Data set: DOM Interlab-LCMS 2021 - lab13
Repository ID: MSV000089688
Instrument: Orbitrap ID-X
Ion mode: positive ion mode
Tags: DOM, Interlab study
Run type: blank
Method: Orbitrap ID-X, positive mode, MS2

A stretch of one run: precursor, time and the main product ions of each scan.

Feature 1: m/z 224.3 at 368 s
```text
57.0 = 5
58.1 = 15
60.1 = 9
73.0 = 3
79.1 = 18
91.1 = 11
93.2 = 61
95.1 = 5
98.1 = 6
114.1 = 60
119.2 = 5
121.2 = 25
132.1 = 8
142.1 = 32
160.1 = 14
165.2 = 42
173.5 = 4
224.4 = 100
```

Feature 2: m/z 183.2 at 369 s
```text
57.0 = 14
60.0 = 8
73.0 = 16
81.2 = 5
91.0 = 7
95.2 = 7
98.1 = 6
101.1 = 14
114.1 = 100
119.1 = 39
123.2 = 15
132.1 = 16
142.1 = 14
142.1 = 11
155.1 = 5
160.1 = 10
173.5 = 10
183.3 = 7
```

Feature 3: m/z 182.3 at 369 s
```text
82.1 = 58
83.2 = 9
91.1 = 15
93.1 = 15
108.2 = 14
113.1 = 9
114.1 = 32
117.1 = 18
119.1 = 10
119.2 = 16
140.1 = 24
146.8 = 8
146.8 = 9
146.9 = 9
146.9 = 9
150.2 = 26
173.5 = 8
182.3 = 100
```

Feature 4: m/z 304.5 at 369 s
```text
82.1 = 12
91.1 = 1
105.1 = 7
108.2 = 3
119.2 = 3
122.2 = 2
150.2 = 6
182.3 = 100
183.3 = 4
272.4 = 1
304.5 = 73
```

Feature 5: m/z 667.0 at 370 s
```text
87.1 = 21
89.1 = 71
103.1 = 100
104.1 = 4
131.2 = 10
133.2 = 58
147.2 = 10
163.3 = 5
173.5 = 39
175.3 = 5
177.3 = 16
191.3 = 6
235.4 = 6
353.6 = 5
398.6 = 4
650.0 = 42
651.0 = 10
667.1 = 42
```

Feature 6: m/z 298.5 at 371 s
```text
63.8 = 3
86.1 = 7
102.1 = 3
116.3 = 3
126.2 = 10
149.9 = 4
151.2 = 3
168.3 = 100
173.5 = 33
206.1 = 3
224.4 = 46
229.2 = 5
247.2 = 5
263.1 = 4
298.5 = 55
```

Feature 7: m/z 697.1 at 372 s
```text
87.1 = 18
89.1 = 100
90.2 = 5
117.2 = 4
130.2 = 3
131.2 = 7
133.2 = 93
134.2 = 6
173.5 = 7
175.3 = 7
177.3 = 30
178.3 = 4
221.4 = 6
283.5 = 4
309.5 = 3
680.1 = 43
681.1 = 21
697.1 = 32
```

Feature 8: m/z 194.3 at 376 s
```text
58.1 = 20
71.0 = 5
89.1 = 3
102.1 = 8
107.1 = 5
107.2 = 14
110.1 = 5
112.1 = 12
112.1 = 5
112.1 = 4
130.1 = 21
130.2 = 4
135.2 = 100
146.8 = 3
149.2 = 4
173.5 = 8
176.2 = 4
194.3 = 94
```

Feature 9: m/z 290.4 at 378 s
```text
68.1 = 5
105.1 = 10
108.2 = 6
136.2 = 59
168.3 = 100
169.3 = 3
169.3 = 2
173.5 = 4
191.3 = 2
202.7 = 2
206.3 = 2
209.3 = 2
211.8 = 2
222.5 = 2
227.4 = 3
232.3 = 4
241.4 = 2
290.4 = 34
```

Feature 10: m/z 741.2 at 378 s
```text
87.1 = 20
89.1 = 100
90.2 = 4
131.2 = 6
133.2 = 89
134.2 = 6
173.5 = 5
173.5 = 10
175.3 = 5
177.3 = 26
221.4 = 7
265.4 = 3
283.5 = 4
309.5 = 3
353.6 = 3
724.2 = 33
725.2 = 23
741.2 = 42
```

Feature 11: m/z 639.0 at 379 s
```text
77.1 = 12
89.1 = 5
95.1 = 28
118.1 = 8
121.2 = 9
145.2 = 20
147.2 = 100
165.2 = 7
173.5 = 9
173.5 = 5
189.3 = 12
191.3 = 36
235.3 = 12
279.4 = 5
367.5 = 3
585.9 = 25
586.9 = 11
639.0 = 14
```

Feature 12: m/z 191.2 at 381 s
```text
55.9 = 6
67.9 = 6
78.6 = 5
91.1 = 8
106.1 = 100
109.0 = 7
132.5 = 6
150.1 = 35
150.2 = 8
168.1 = 6
173.5 = 12
191.3 = 6
191.3 = 7
```

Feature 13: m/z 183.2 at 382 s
```text
57.0 = 21
60.0 = 16
73.0 = 23
91.0 = 15
95.2 = 15
114.1 = 100
119.1 = 64
123.2 = 25
132.1 = 71
137.2 = 9
142.1 = 11
142.1 = 35
155.1 = 19
160.1 = 7
173.5 = 13
183.2 = 8
183.3 = 11
183.4 = 25
```

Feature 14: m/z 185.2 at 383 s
```text
52.3 = 3
60.1 = 3
65.3 = 3
85.0 = 100
86.9 = 3
103.1 = 25
107.2 = 3
112.2 = 3
116.1 = 3
118.1 = 8
121.1 = 7
121.2 = 3
125.7 = 3
126.1 = 14
133.0 = 3
144.1 = 12
162.2 = 4
173.5 = 6
```

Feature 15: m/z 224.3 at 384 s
```text
58.1 = 13
60.1 = 8
79.1 = 18
91.1 = 10
93.2 = 58
95.1 = 5
114.1 = 42
119.2 = 4
121.2 = 25
132.1 = 20
142.1 = 16
155.1 = 12
156.1 = 5
160.1 = 21
165.2 = 41
173.5 = 4
183.2 = 9
224.4 = 100
```

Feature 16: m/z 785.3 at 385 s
```text
87.1 = 19
89.1 = 76
131.2 = 12
133.2 = 100
146.8 = 7
173.5 = 24
173.6 = 7
175.3 = 13
177.3 = 35
221.4 = 8
406.8 = 6
530.1 = 6
575.3 = 6
579.0 = 5
662.7 = 6
768.2 = 55
769.2 = 32
785.3 = 54
```

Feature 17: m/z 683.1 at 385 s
```text
89.1 = 5
95.1 = 36
118.1 = 9
121.2 = 10
145.2 = 26
147.2 = 100
165.2 = 7
173.5 = 13
173.5 = 13
189.3 = 11
191.3 = 30
235.3 = 14
279.4 = 3
367.5 = 5
587.9 = 4
630.0 = 19
631.0 = 8
683.1 = 11
```

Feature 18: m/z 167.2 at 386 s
```text
55.1 = 1
57.0 = 8
57.1 = 2
78.9 = 1
81.2 = 1
85.0 = 100
93.2 = 2
103.1 = 19
107.2 = 3
121.1 = 9
126.1 = 14
139.1 = 1
144.1 = 9
149.2 = 2
162.2 = 1
167.2 = 3
167.2 = 2
167.3 = 2
```

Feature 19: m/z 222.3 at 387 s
```text
58.1 = 51
59.1 = 8
91.1 = 27
107.2 = 5
112.1 = 9
118.2 = 9
119.2 = 38
130.1 = 6
135.2 = 29
140.1 = 6
158.1 = 4
158.1 = 7
163.2 = 17
163.2 = 6
173.5 = 7
178.3 = 30
222.3 = 100
222.4 = 9
```

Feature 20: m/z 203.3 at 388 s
```text
53.6 = 5
55.1 = 15
60.4 = 5
61.7 = 5
70.7 = 6
71.1 = 11
76.1 = 11
79.5 = 6
83.2 = 20
85.0 = 12
121.2 = 100
134.1 = 5
134.3 = 5
156.3 = 6
173.1 = 5
173.5 = 18
176.3 = 5
203.3 = 92
```

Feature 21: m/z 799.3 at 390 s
```text
89.1 = 14
103.1 = 19
133.2 = 13
137.4 = 8
145.5 = 8
173.5 = 16
173.5 = 100
174.2 = 8
187.0 = 8
188.1 = 9
188.2 = 8
242.6 = 9
281.5 = 9
288.7 = 9
320.4 = 9
410.1 = 10
572.2 = 11
596.4 = 10
```

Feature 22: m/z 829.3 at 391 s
```text
89.1 = 100
98.4 = 6
115.2 = 7
122.3 = 7
133.2 = 96
140.0 = 10
143.4 = 8
173.5 = 63
177.3 = 38
205.0 = 10
212.6 = 10
227.7 = 12
410.1 = 12
467.8 = 13
624.6 = 12
812.3 = 43
813.3 = 56
829.3 = 47
```

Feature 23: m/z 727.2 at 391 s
```text
95.1 = 35
118.1 = 10
121.2 = 12
133.2 = 5
145.2 = 18
147.2 = 100
165.2 = 8
173.5 = 40
173.5 = 9
189.3 = 12
191.3 = 34
192.3 = 6
235.3 = 15
367.5 = 4
546.8 = 4
674.1 = 14
675.1 = 12
727.2 = 12
```

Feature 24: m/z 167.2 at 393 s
```text
57.0 = 11
57.1 = 1
79.1 = 2
81.2 = 1
85.0 = 100
93.2 = 2
103.1 = 20
107.2 = 1
107.2 = 3
121.1 = 8
121.2 = 1
121.2 = 2
126.1 = 12
126.2 = 1
139.1 = 1
144.1 = 9
162.2 = 2
167.2 = 3
```

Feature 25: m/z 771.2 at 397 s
```text
95.1 = 25
118.1 = 8
119.1 = 5
121.2 = 5
145.2 = 20
147.2 = 100
173.5 = 15
173.5 = 41
189.3 = 9
191.3 = 38
235.3 = 17
443.3 = 6
462.1 = 5
584.8 = 5
668.0 = 6
718.1 = 17
719.1 = 9
771.2 = 17
```

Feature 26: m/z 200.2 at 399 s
```text
56.0 = 55
73.0 = 6
74.0 = 3
90.0 = 4
91.0 = 11
97.1 = 26
108.1 = 6
115.1 = 100
118.1 = 8
129.1 = 7
136.1 = 35
138.1 = 11
154.1 = 8
159.1 = 5
159.1 = 34
173.5 = 8
200.3 = 7
200.4 = 4
```

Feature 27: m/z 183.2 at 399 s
```text
57.0 = 18
60.0 = 15
73.0 = 8
91.0 = 10
95.2 = 7
98.1 = 5
101.1 = 7
101.2 = 5
114.1 = 100
119.1 = 33
123.2 = 14
132.1 = 17
142.1 = 18
142.1 = 11
160.1 = 10
173.5 = 5
183.3 = 6
183.4 = 14
```

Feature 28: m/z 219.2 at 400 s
```text
60.6 = 5
61.5 = 5
70.1 = 7
75.8 = 5
81.0 = 5
88.2 = 8
96.0 = 5
115.1 = 8
129.6 = 6
155.1 = 8
159.3 = 6
173.1 = 7
173.1 = 23
173.5 = 13
191.2 = 14
196.2 = 7
219.4 = 7
219.4 = 100
```

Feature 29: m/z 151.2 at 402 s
```text
78.1 = 5
82.1 = 4
87.1 = 2
87.1 = 6
89.1 = 100
98.6 = 8
100.1 = 10
105.1 = 7
107.2 = 4
110.1 = 2
110.2 = 4
114.1 = 5
123.2 = 6
128.1 = 12
130.7 = 2
133.2 = 3
134.8 = 2
151.2 = 5
```

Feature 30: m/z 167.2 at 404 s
```text
57.0 = 10
85.0 = 100
103.1 = 20
121.1 = 8
126.1 = 13
144.1 = 9
162.2 = 2
167.2 = 2
```

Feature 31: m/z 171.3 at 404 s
```text
50.3 = 2
53.7 = 2
55.1 = 23
57.1 = 3
63.2 = 2
72.1 = 78
83.2 = 19
89.0 = 7
89.2 = 59
96.3 = 2
97.1 = 3
101.7 = 2
120.2 = 3
131.1 = 3
142.9 = 2
148.2 = 3
149.1 = 4
171.3 = 100
```

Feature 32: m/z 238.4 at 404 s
```text
55.1 = 10
57.1 = 14
60.8 = 4
78.0 = 4
89.1 = 84
101.2 = 8
112.4 = 4
131.4 = 4
133.2 = 30
145.3 = 12
151.2 = 47
172.1 = 5
173.5 = 7
179.3 = 5
197.3 = 10
207.4 = 100
231.6 = 4
238.4 = 6
```

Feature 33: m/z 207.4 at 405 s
```text
55.1 = 22
57.1 = 46
58.1 = 12
83.2 = 6
85.0 = 100
86.0 = 13
89.1 = 52
90.2 = 31
91.2 = 36
103.1 = 19
121.1 = 8
126.1 = 15
127.1 = 8
127.2 = 8
135.2 = 8
144.1 = 12
145.1 = 6
153.3 = 7
```

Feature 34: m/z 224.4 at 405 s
```text
55.1 = 18
57.1 = 30
83.2 = 7
89.1 = 100
93.2 = 9
101.2 = 7
107.2 = 4
114.1 = 8
121.2 = 5
130.2 = 4
132.1 = 5
133.2 = 32
145.3 = 15
151.2 = 38
160.1 = 4
165.2 = 7
207.4 = 42
224.4 = 17
```

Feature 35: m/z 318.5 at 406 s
```text
59.9 = 1
82.1 = 17
82.1 = 2
91.1 = 2
93.2 = 2
105.1 = 4
108.2 = 5
119.2 = 3
122.2 = 2
150.2 = 7
168.3 = 2
173.3 = 1
173.5 = 7
173.5 = 4
196.3 = 100
197.3 = 4
272.4 = 1
318.5 = 65
```

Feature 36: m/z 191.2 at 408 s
```text
52.3 = 5
53.1 = 6
66.2 = 5
79.4 = 5
91.7 = 6
95.2 = 5
106.1 = 100
109.0 = 10
117.6 = 6
118.4 = 5
119.2 = 6
129.3 = 5
142.1 = 6
150.1 = 27
168.1 = 11
173.5 = 7
173.5 = 18
191.2 = 5
```

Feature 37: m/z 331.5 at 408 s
```text
60.8 = 4
66.5 = 3
81.2 = 4
81.7 = 4
99.7 = 4
102.3 = 4
146.8 = 5
146.8 = 6
146.9 = 4
149.2 = 27
173.5 = 8
184.7 = 3
186.8 = 4
261.4 = 4
262.4 = 4
299.7 = 4
317.5 = 4
331.5 = 100
```

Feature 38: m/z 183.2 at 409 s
```text
57.0 = 21
60.0 = 7
66.1 = 4
73.0 = 9
91.0 = 7
95.2 = 5
99.1 = 40
101.1 = 9
101.2 = 6
114.1 = 100
119.1 = 39
123.2 = 8
127.1 = 10
132.1 = 11
142.1 = 17
142.1 = 12
173.5 = 7
183.4 = 8
```

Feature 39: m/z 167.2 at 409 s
```text
52.6 = 1
54.9 = 1
57.0 = 10
57.1 = 1
61.1 = 1
85.0 = 100
100.5 = 1
103.1 = 22
107.2 = 2
121.1 = 9
126.1 = 16
126.2 = 1
139.1 = 2
144.1 = 9
149.2 = 2
162.2 = 2
167.2 = 2
167.3 = 1
```

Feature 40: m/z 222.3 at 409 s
```text
58.1 = 56
59.1 = 9
91.1 = 25
99.0 = 5
112.1 = 26
118.2 = 7
119.2 = 51
135.2 = 33
140.1 = 5
140.1 = 11
146.8 = 6
146.9 = 5
158.1 = 5
163.2 = 26
178.3 = 34
222.3 = 100
222.4 = 7
222.4 = 5
```

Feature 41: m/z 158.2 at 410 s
```text
54.6 = 3
58.1 = 4
68.1 = 9
85.1 = 8
91.7 = 3
95.2 = 4
107.8 = 3
110.2 = 6
116.0 = 3
116.1 = 5
127.6 = 4
144.1 = 3
146.1 = 3
158.2 = 100
158.3 = 14
158.3 = 6
158.3 = 10
```

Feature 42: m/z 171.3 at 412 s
```text
55.1 = 23
72.1 = 79
83.2 = 21
89.0 = 1
89.2 = 60
149.1 = 1
171.3 = 100
```

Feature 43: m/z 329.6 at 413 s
```text
81.2 = 3
99.1 = 7
114.2 = 100
115.2 = 4
132.2 = 5
173.5 = 12
175.0 = 3
197.4 = 4
227.1 = 4
227.4 = 8
228.4 = 19
238.1 = 8
245.4 = 9
266.2 = 9
311.5 = 10
318.6 = 4
329.5 = 16
329.6 = 18
```

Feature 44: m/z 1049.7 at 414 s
```text
133.2 = 9
173.5 = 100
173.5 = 40
178.0 = 9
192.0 = 8
192.5 = 11
206.3 = 8
227.7 = 8
308.6 = 9
390.9 = 9
412.5 = 10
473.9 = 10
486.7 = 9
510.2 = 11
603.2 = 11
636.1 = 10
754.7 = 10
867.4 = 10
```

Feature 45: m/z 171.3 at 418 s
```text
55.1 = 22
72.1 = 78
83.2 = 20
89.2 = 63
149.1 = 1
171.3 = 100
```

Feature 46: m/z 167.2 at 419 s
```text
50.4 = 1
51.9 = 1
56.3 = 1
57.0 = 7
57.1 = 2
57.8 = 1
82.4 = 1
85.0 = 100
103.1 = 24
107.2 = 1
121.1 = 10
121.2 = 2
126.1 = 7
133.9 = 1
144.1 = 5
149.2 = 2
167.3 = 2
```

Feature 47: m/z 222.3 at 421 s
```text
58.1 = 46
59.1 = 7
91.1 = 29
112.1 = 16
113.1 = 5
118.2 = 10
119.2 = 48
130.1 = 7
135.2 = 34
153.1 = 4
158.1 = 12
163.2 = 29
173.5 = 5
173.5 = 8
178.3 = 39
222.3 = 100
222.4 = 9
222.4 = 5
```

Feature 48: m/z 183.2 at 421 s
```text
57.0 = 20
60.0 = 15
73.0 = 22
74.2 = 6
91.0 = 13
101.2 = 7
114.1 = 100
119.1 = 49
123.2 = 23
132.1 = 48
142.1 = 11
142.1 = 41
155.1 = 23
160.1 = 17
173.5 = 12
181.6 = 6
183.2 = 12
183.4 = 11
```

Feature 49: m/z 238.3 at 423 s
```text
56.1 = 5
58.1 = 9
74.1 = 2
83.1 = 10
87.1 = 2
108.2 = 6
114.2 = 2
123.2 = 3
126.2 = 2
131.2 = 2
148.2 = 33
156.2 = 7
165.3 = 2
173.5 = 7
182.3 = 14
197.3 = 3
238.3 = 100
238.4 = 9
```

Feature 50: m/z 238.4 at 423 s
```text
56.1 = 4
58.1 = 7
74.1 = 2
83.1 = 9
108.2 = 7
114.1 = 2
123.2 = 2
124.2 = 2
131.2 = 2
148.2 = 33
156.2 = 9
165.3 = 2
173.5 = 4
182.3 = 12
197.3 = 4
238.3 = 100
238.4 = 2
238.4 = 6
```

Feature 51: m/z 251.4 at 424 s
```text
55.1 = 10
57.1 = 24
59.1 = 26
73.1 = 3
89.1 = 100
101.2 = 5
107.2 = 4
117.2 = 3
126.1 = 4
133.2 = 21
145.3 = 9
173.5 = 11
188.1 = 5
193.3 = 3
195.3 = 8
206.1 = 14
211.1 = 7
251.4 = 10
```

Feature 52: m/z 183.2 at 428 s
```text
57.0 = 14
58.7 = 6
60.0 = 18
61.2 = 6
73.0 = 21
91.0 = 11
95.2 = 12
114.1 = 100
119.1 = 69
123.2 = 12
132.1 = 55
142.1 = 10
142.1 = 35
155.1 = 26
160.1 = 11
165.3 = 8
173.5 = 13
183.4 = 8
```

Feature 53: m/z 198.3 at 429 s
```text
57.0 = 25
67.1 = 20
69.1 = 63
79.1 = 18
81.2 = 18
83.2 = 14
93.2 = 37
95.2 = 18
97.2 = 23
107.2 = 36
116.1 = 26
134.1 = 13
135.3 = 63
152.3 = 48
153.3 = 32
170.3 = 19
173.5 = 42
198.3 = 100
```

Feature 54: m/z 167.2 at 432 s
```text
57.0 = 10
85.0 = 100
93.2 = 1
103.1 = 18
107.2 = 2
109.2 = 1
112.1 = 1
115.9 = 1
121.1 = 8
121.2 = 2
126.1 = 15
139.1 = 2
144.1 = 11
149.2 = 2
160.4 = 1
162.2 = 2
167.2 = 2
167.3 = 1
```

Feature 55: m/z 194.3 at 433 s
```text
58.1 = 19
71.0 = 3
71.0 = 3
84.1 = 4
102.1 = 9
107.2 = 13
112.1 = 10
112.1 = 4
112.1 = 5
130.1 = 4
130.1 = 18
130.2 = 4
135.2 = 100
149.2 = 5
173.5 = 5
194.3 = 3
194.3 = 92
194.3 = 3
```

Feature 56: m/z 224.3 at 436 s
```text
58.1 = 15
79.1 = 15
85.0 = 100
93.2 = 33
94.2 = 37
100.2 = 16
103.1 = 18
114.1 = 32
117.1 = 16
118.1 = 55
122.2 = 14
142.1 = 14
143.1 = 12
144.1 = 46
162.1 = 27
162.2 = 41
165.2 = 14
166.2 = 28
```

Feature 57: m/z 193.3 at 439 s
```text
58.1 = 25
71.0 = 4
91.1 = 6
92.1 = 5
102.1 = 5
107.2 = 12
110.1 = 5
112.1 = 9
112.1 = 4
130.1 = 15
135.2 = 100
148.2 = 5
149.2 = 5
153.1 = 4
153.2 = 10
173.5 = 5
173.5 = 5
176.2 = 5
```

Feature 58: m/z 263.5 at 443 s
```text
58.1 = 2
83.1 = 2
100.2 = 3
108.2 = 2
125.2 = 14
131.1 = 1
148.2 = 6
165.3 = 1
173.5 = 3
207.3 = 100
263.4 = 1
263.5 = 78
```

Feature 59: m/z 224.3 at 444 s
```text
58.1 = 14
60.1 = 9
73.0 = 4
79.1 = 18
91.1 = 12
93.2 = 61
95.1 = 5
114.1 = 48
119.2 = 5
121.2 = 23
132.1 = 22
142.1 = 15
155.1 = 15
156.1 = 4
160.1 = 23
165.2 = 39
183.2 = 12
224.4 = 100
```

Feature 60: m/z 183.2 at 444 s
```text
57.0 = 17
60.0 = 11
73.0 = 6
91.0 = 6
95.2 = 5
98.1 = 4
101.1 = 12
114.1 = 100
119.1 = 36
123.2 = 10
132.1 = 11
137.2 = 4
142.1 = 16
142.1 = 18
155.1 = 4
160.1 = 5
164.2 = 4
173.5 = 9
```

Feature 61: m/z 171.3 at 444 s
```text
55.1 = 19
65.4 = 3
71.9 = 2
72.1 = 77
83.2 = 25
85.5 = 2
87.4 = 2
89.0 = 4
89.2 = 59
104.2 = 2
108.1 = 3
112.8 = 2
130.3 = 3
131.1 = 4
146.8 = 3
146.9 = 3
146.9 = 2
171.3 = 100
```

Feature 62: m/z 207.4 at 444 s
```text
55.1 = 2
57.0 = 3
57.1 = 3
85.0 = 100
89.1 = 6
103.1 = 18
121.1 = 8
126.1 = 24
139.1 = 1
144.1 = 23
162.2 = 4
167.2 = 9
173.5 = 5
185.2 = 2
```

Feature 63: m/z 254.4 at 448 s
```text
61.8 = 4
62.7 = 4
72.9 = 5
80.4 = 4
85.0 = 46
103.1 = 11
126.1 = 16
144.1 = 23
162.2 = 5
164.5 = 5
167.2 = 13
173.5 = 9
173.5 = 10
175.5 = 5
198.3 = 100
231.1 = 5
239.1 = 5
254.4 = 44
```

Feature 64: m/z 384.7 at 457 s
```text
65.1 = 6
67.0 = 5
103.2 = 6
115.2 = 9
117.2 = 100
134.7 = 6
148.4 = 6
173.5 = 35
175.3 = 56
220.0 = 6
233.4 = 19
251.4 = 8
301.5 = 6
361.4 = 19
367.6 = 72
368.0 = 6
368.6 = 16
384.4 = 12
```

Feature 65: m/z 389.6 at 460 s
```text
68.0 = 5
83.0 = 5
90.0 = 6
91.1 = 5
99.7 = 5
112.4 = 5
118.5 = 5
145.8 = 6
173.5 = 12
173.5 = 29
180.2 = 6
184.6 = 6
213.3 = 6
226.1 = 5
283.8 = 6
310.4 = 6
371.1 = 6
389.6 = 100
```

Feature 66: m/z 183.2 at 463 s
```text
54.7 = 7
57.0 = 19
60.0 = 16
73.0 = 27
91.0 = 13
95.2 = 12
114.1 = 100
119.1 = 68
123.2 = 23
132.1 = 51
142.1 = 14
142.1 = 50
143.9 = 7
155.1 = 46
155.2 = 7
160.1 = 14
173.5 = 12
183.2 = 11
```

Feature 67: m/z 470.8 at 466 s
```text
80.9 = 6
89.1 = 6
89.5 = 5
108.9 = 5
122.5 = 6
122.8 = 5
164.6 = 5
173.5 = 43
173.5 = 14
182.2 = 6
215.3 = 100
216.3 = 12
224.0 = 6
241.4 = 5
259.4 = 12
303.5 = 10
435.7 = 26
453.7 = 8
```

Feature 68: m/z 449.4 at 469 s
```text
73.4 = 1
77.7 = 1
102.3 = 2
109.3 = 2
119.6 = 2
123.6 = 1
127.7 = 1
173.5 = 10
223.4 = 1
332.5 = 2
382.0 = 2
385.3 = 7
388.3 = 4
413.3 = 100
414.3 = 15
431.3 = 50
432.3 = 7
449.4 = 12
```

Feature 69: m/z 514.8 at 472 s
```text
81.2 = 4
89.1 = 8
117.0 = 4
118.9 = 4
125.2 = 5
133.2 = 7
173.5 = 26
211.3 = 4
215.3 = 100
216.3 = 14
257.9 = 4
259.4 = 16
303.5 = 9
347.5 = 5
479.8 = 24
480.8 = 8
497.8 = 10
514.8 = 5
```

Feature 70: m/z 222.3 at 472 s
```text
58.1 = 40
59.1 = 7
91.1 = 27
112.1 = 17
113.1 = 5
118.2 = 13
119.2 = 41
130.1 = 5
135.2 = 30
140.1 = 8
153.1 = 4
158.1 = 8
163.2 = 16
173.5 = 8
178.3 = 37
181.2 = 4
222.3 = 100
222.4 = 5
```

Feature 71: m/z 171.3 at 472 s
```text
55.1 = 27
57.1 = 5
72.1 = 97
82.2 = 3
83.2 = 27
89.0 = 4
89.2 = 60
101.9 = 3
111.2 = 3
114.5 = 3
122.2 = 3
123.9 = 3
130.3 = 3
131.1 = 4
146.8 = 3
153.8 = 3
164.1 = 3
171.3 = 100
```

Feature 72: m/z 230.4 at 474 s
```text
55.1 = 7
58.1 = 8
67.1 = 7
69.1 = 14
81.2 = 10
83.2 = 25
85.0 = 10
93.2 = 11
97.2 = 9
107.2 = 7
149.3 = 36
159.3 = 8
163.9 = 7
166.3 = 26
167.3 = 11
173.5 = 23
192.1 = 7
212.4 = 100
```

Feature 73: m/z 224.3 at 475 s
```text
58.1 = 14
60.1 = 9
73.0 = 7
79.1 = 18
91.1 = 10
93.2 = 62
95.1 = 5
114.1 = 54
119.2 = 5
121.2 = 25
132.1 = 25
142.1 = 16
155.1 = 18
156.1 = 5
160.1 = 24
165.2 = 39
183.2 = 17
224.4 = 100
```

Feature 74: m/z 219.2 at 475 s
```text
57.6 = 6
60.1 = 17
61.0 = 5
82.7 = 5
84.9 = 5
91.1 = 100
92.9 = 5
116.1 = 5
119.2 = 31
127.2 = 5
146.8 = 6
155.1 = 11
173.1 = 7
173.1 = 16
173.5 = 10
178.3 = 86
219.4 = 12
219.4 = 14
```
